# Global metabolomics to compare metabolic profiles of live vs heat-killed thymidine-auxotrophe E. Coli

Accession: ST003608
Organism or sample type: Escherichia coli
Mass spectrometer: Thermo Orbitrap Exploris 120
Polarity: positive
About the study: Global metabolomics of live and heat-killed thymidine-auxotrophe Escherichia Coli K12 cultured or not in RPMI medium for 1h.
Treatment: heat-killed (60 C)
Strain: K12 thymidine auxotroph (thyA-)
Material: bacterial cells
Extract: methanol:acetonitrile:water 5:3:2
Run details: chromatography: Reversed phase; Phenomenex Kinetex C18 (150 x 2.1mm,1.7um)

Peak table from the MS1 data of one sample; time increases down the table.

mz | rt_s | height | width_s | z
101.012 | 249 | 7.6e4 | 2 | -
74.032 | 249 | 3.7e4 | 6 | -
238.462 | 249 | 3.6e4 | 5 | -
226.955 | 249 | 3.5e4 | 3 | -
113.518 | 249 | 5.4e4 | 3 | -
447.347 | 249 | 4.3e4 | 4 | -
74.531 | 249 | 4.2e4 | 2 | -
100.510 | 250 | 9.3e5 | 5 | -
193.504 | 250 | 4.0e4 | 4 | -
78.500 | 250 | 3.7e4 | 2 | -
201.008 | 250 | 9.4e5 | 16 | -
90.507 | 250 | 7.5e5 | 2 | -
68.993 | 250 | 7.1e5 | 2 | -
120.026 | 250 | 6.0e4 | 3 | -
158.003 | 250 | 5.0e5 | 4 | -
145.035 | 250 | 8.0e4 | 11 | -
102.553 | 250 | 4.5e4 | 2 | -
177.975 | 250 | 4.0e4 | 9 | -
193.930 | 250 | 3.8e4 | 16 | -
156.991 | 250 | 3.3e5 | 1 | -
143.040 | 250 | 1.0e5 | 33 | -
121.534 | 251 | 4.2e4 | 4 | -
113.519 | 251 | 3.9e4 | 3 | -
88.509 | 251 | 8.4e5 | 12 | -
82.022 | 251 | 6.8e4 | 4 | -
97.992 | 251 | 3.6e4 | 4 | -
77.999 | 252 | 6.7e5 | 3 | -
143.959 | 252 | 5.2e4 | 1 | -
69.495 | 252 | 3.7e4 | 3 | -
176.972 | 252 | 7.9e5 | 4 | -
184.986 | 252 | 5.7e5 | 1 | -
101.012 | 252 | 5.1e4 | 8 | -
94.547 | 252 | 4.8e4 | 8 | -
91.505 | 253 | 2.3e5 | 2 | -
120.037 | 253 | 5.1e4 | 1 | -
119.086 | 253 | 1.9e5 | 61 | -
158.957 | 253 | 3.5e4 | 8 | -
82.537 | 253 | 5.6e5 | 5 | -
160.973 | 253 | 4.2e4 | 11 | -
143.959 | 254 | 5.6e4 | 2 | -
113.961 | 254 | 3.9e4 | 4 | -
90.507 | 254 | 5.9e5 | 2 | -
91.505 | 254 | 2.2e5 | 12 | -
89.011 | 254 | 5.7e4 | 2 | -
185.985 | 254 | 4.6e4 | 3 | -
156.991 | 255 | 2.7e5 | 2 | -
68.993 | 255 | 4.6e5 | 2 | -
120.037 | 255 | 4.5e4 | 1 | -
172.996 | 255 | 3.8e4 | 6 | -
78.500 | 255 | 3.8e4 | 4 | -
159.969 | 255 | 8.3e5 | 10 | -
143.959 | 256 | 5.2e4 | 4 | -
176.972 | 257 | 6.9e5 | 3 | -
171.993 | 257 | 6.1e5 | 4 | -
109.023 | 257 | 6.4e5 | 4 | -
120.037 | 257 | 5.8e4 | 5 | -
100.510 | 257 | 8.0e5 | 2 | -
118.528 | 257 | 5.3e5 | 2 | -
158.003 | 257 | 4.1e5 | 1 | -
169.977 | 257 | 3.3e5 | 9 | -
185.985 | 257 | 5.2e4 | 4 | -
176.972 | 258 | 6.4e5 | 3 | -
158.963 | 258 | 5.5e4 | 2 | -
141.114 | 258 | 5.1e5 | 14 | -
94.045 | 259 | 3.9e5 | 15 | -
100.510 | 259 | 7.0e5 | 2 | -
118.528 | 259 | 5.3e5 | 2 | -
199.988 | 259 | 5.9e5 | 4 | -
156.991 | 259 | 1.9e5 | 2 | -
171.993 | 260 | 5.2e5 | 2 | 1
185.985 | 260 | 3.8e4 | 2 | -
119.536 | 260 | 3.7e5 | 3 | -
110.018 | 260 | 6.1e4 | 13 | -
90.507 | 260 | 4.6e5 | 4 | -
158.003 | 260 | 3.9e5 | 3 | -
119.029 | 260 | 4.9e4 | 3 | -
176.972 | 261 | 6.1e5 | 14 | -
181.996 | 261 | 6.9e4 | 4 | -
118.528 | 262 | 5.1e5 | 4 | -
77.999 | 262 | 4.5e5 | 1 | -
82.537 | 262 | 6.3e5 | 6 | -
185.985 | 262 | 3.7e4 | 2 | -
101.012 | 262 | 5.3e4 | 4 | -
100.510 | 263 | 6.3e5 | 1 | -
119.029 | 263 | 5.6e4 | 3 | -
119.536 | 263 | 3.3e5 | 3 | -
112.018 | 263 | 9.2e5 | 2 | -
171.993 | 263 | 4.7e5 | 2 | -
185.985 | 263 | 4.4e4 | 9 | -
68.993 | 264 | 2.9e5 | 2 | -
83.039 | 264 | 3.5e4 | 5 | -
77.999 | 264 | 4.7e5 | 5 | -
202.078 | 264 | 9.5e5 | 2 | -
118.528 | 264 | 4.5e5 | 5 | -
73.532 | 264 | 1.2e5 | 2 | -
181.996 | 265 | 6.8e4 | 2 | 2
112.018 | 265 | 7.7e5 | 3 | -
141.114 | 265 | 5.2e5 | 2 | -
171.993 | 265 | 4.5e5 | 5 | -
79.018 | 265 | 2.1e5 | 8 | -
202.078 | 265 | 9.2e5 | 6 | -
100.510 | 265 | 6.7e5 | 2 | -
186.956 | 265 | 7.6e5 | 1 | -
186.956 | 266 | 7.5e5 | 4 | -
119.536 | 266 | 3.1e5 | 2 | -
119.029 | 266 | 4.9e4 | 3 | -
143.959 | 266 | 4.8e4 | 5 | -
73.532 | 267 | 1.3e5 | 12 | -
101.012 | 267 | 5.4e4 | 5 | -
141.114 | 267 | 5.9e5 | 4 | -
68.993 | 267 | 2.7e5 | 3 | -
120.037 | 267 | 3.8e4 | 3 | -
181.996 | 267 | 6.1e4 | 3 | -
112.018 | 268 | 7.3e5 | 2 | -
77.999 | 268 | 4.1e5 | 2 | -
158.003 | 268 | 3.4e5 | 4 | -
79.018 | 268 | 2.2e5 | 3 | -
115.964 | 268 | 1.3e5 | 2 | -
159.969 | 268 | 6.0e5 | 2 | -
68.993 | 268 | 2.6e5 | 1 | -
171.993 | 269 | 3.8e5 | 2 | -
119.029 | 269 | 3.7e4 | 3 | -
100.510 | 270 | 6.4e5 | 2 | -
97.515 | 270 | 6.3e5 | 2 | -
78.999 | 270 | 3.9e4 | 9 | -
159.969 | 270 | 5.7e5 | 4 | -
70.013 | 270 | 2.4e5 | 14 | -
125.986 | 270 | 1.8e5 | 29 | -
119.029 | 270 | 4.9e4 | 2 | -
118.528 | 271 | 3.5e5 | 2 | -
68.993 | 271 | 2.3e5 | 3 | -
202.078 | 271 | 9.0e5 | 5 | -
185.985 | 272 | 3.9e4 | 1 | -
77.999 | 272 | 3.4e5 | 3 | -
171.993 | 273 | 3.3e5 | 2 | -
158.003 | 273 | 3.1e5 | 4 | -
119.536 | 273 | 2.6e5 | 11 | -
83.038 | 273 | 6.5e4 | 6 | -
97.515 | 273 | 5.8e5 | 7 | -
118.528 | 273 | 3.3e5 | 3 | -
112.520 | 273 | 6.0e4 | 3 | -
181.996 | 274 | 6.9e4 | 8 | -
185.985 | 274 | 3.6e4 | 2 | -
141.114 | 274 | 5.8e5 | 9 | -
90.507 | 274 | 3.7e5 | 4 | -
79.018 | 274 | 3.1e5 | 6 | -
184.986 | 274 | 2.5e5 | 4 | -
68.993 | 274 | 2.2e5 | 4 | -
82.537 | 275 | 5.9e5 | 17 | -
171.993 | 275 | 3.0e5 | 4 | -
176.972 | 275 | 4.8e5 | 8 | -
70.013 | 275 | 2.2e5 | 1 | -
77.999 | 275 | 3.6e5 | 5 | -
68.993 | 277 | 1.7e5 | 3 | -
112.520 | 277 | 5.0e4 | 4 | -
70.013 | 277 | 2.5e5 | 3 | -
99.531 | 277 | 2.7e5 | 2 | -
101.012 | 277 | 4.5e4 | 3 | -
81.521 | 278 | 8.0e5 | 8 | -
186.956 | 278 | 6.0e5 | 2 | -
77.999 | 279 | 3.3e5 | 12 | -
181.996 | 279 | 6.5e4 | 6 | 2
171.993 | 279 | 2.7e5 | 9 | -
118.528 | 279 | 2.5e5 | 1 | -
112.520 | 279 | 4.3e4 | 4 | -
158.003 | 280 | 3.0e5 | 5 | -
99.531 | 280 | 2.8e5 | 7 | -
70.013 | 280 | 2.7e5 | 5 | -
186.956 | 280 | 5.9e5 | 4 | -
97.515 | 280 | 4.9e5 | 1 | -
118.528 | 280 | 2.7e5 | 2 | -
102.034 | 281 | 5.3e5 | 4 | -
87.004 | 281 | 4.3e5 | 11 | -
68.993 | 281 | 1.8e5 | 4 | -
141.114 | 282 | 5.4e5 | 3 | -
112.519 | 282 | 3.7e4 | 3 | -
111.021 | 282 | 8.9e5 | 2 | -
97.515 | 283 | 4.8e5 | 4 | -
195.993 | 283 | 1.8e5 | 5 | -
141.114 | 284 | 5.6e5 | 2 | -
186.956 | 284 | 5.5e5 | 3 | -
158.003 | 284 | 2.5e5 | 1 | -
112.520 | 284 | 4.0e4 | 3 | -
181.996 | 284 | 5.8e4 | 1 | -
118.528 | 285 | 2.6e5 | 4 | -
97.515 | 285 | 4.9e5 | 4 | -
90.507 | 285 | 2.7e5 | 1 | -
111.020 | 285 | 8.9e5 | 2 | -
118.528 | 286 | 2.6e5 | 2 | -
119.536 | 286 | 2.3e5 | 8 | -
176.972 | 286 | 3.9e5 | 10 | -
111.021 | 287 | 8.7e5 | 2 | -
99.531 | 287 | 2.7e5 | 2 | -
181.996 | 287 | 5.8e4 | 2 | -
143.959 | 287 | 4.1e4 | 6 | -
87.004 | 287 | 4.4e5 | 4 | -
70.013 | 287 | 2.9e5 | 5 | -
83.038 | 287 | 6.5e4 | 3 | -
141.114 | 287 | 5.6e5 | 12 | -
68.993 | 288 | 1.7e5 | 2 | -
112.520 | 288 | 3.5e4 | 7 | -
82.537 | 288 | 5.7e5 | 11 | -
186.956 | 288 | 5.5e5 | 2 | -
118.528 | 288 | 2.6e5 | 3 | -
202.078 | 288 | 8.5e5 | 11 | -
158.003 | 289 | 2.8e5 | 2 | -
99.531 | 289 | 2.4e5 | 2 | -
68.993 | 289 | 1.4e5 | 1 | -
81.521 | 290 | 7.1e5 | 2 | -
186.956 | 290 | 5.8e5 | 6 | -
159.969 | 290 | 5.5e5 | 8 | -
87.004 | 290 | 4.3e5 | 3 | -
90.507 | 290 | 2.7e5 | 4 | -
97.515 | 291 | 4.1e5 | 4 | -
99.531 | 291 | 2.6e5 | 2 | -
118.528 | 291 | 2.4e5 | 1 | -
77.999 | 292 | 2.8e5 | 5 | -
99.531 | 292 | 2.8e5 | 1 | -
181.996 | 293 | 5.3e4 | 2 | -
68.993 | 293 | 1.4e5 | 1 | -
159.969 | 294 | 5.3e5 | 3 | -
97.515 | 294 | 4.0e5 | 3 | -
113.964 | 294 | 7.5e5 | 4 | -
87.004 | 294 | 4.0e5 | 4 | -
118.528 | 294 | 2.5e5 | 4 | -
202.078 | 294 | 8.0e5 | 6 | -
176.972 | 294 | 3.6e5 | 4 | -
68.994 | 294 | 1.3e5 | 2 | -
181.996 | 295 | 5.9e4 | 5 | -
81.521 | 296 | 7.2e5 | 6 | -
118.528 | 296 | 2.5e5 | 3 | -
87.004 | 296 | 3.7e5 | 2 | -
99.531 | 296 | 2.6e5 | 2 | -
158.003 | 296 | 2.5e5 | 2 | -
186.956 | 296 | 5.0e5 | 2 | -
77.999 | 297 | 2.7e5 | 5 | -
100.510 | 297 | 5.2e5 | 1 | -
81.521 | 298 | 7.3e5 | 2 | -
82.537 | 299 | 5.6e5 | 3 | -
186.956 | 299 | 5.0e5 | 3 | -
202.078 | 299 | 8.0e5 | 3 | -
68.993 | 299 | 1.3e5 | 1 | -
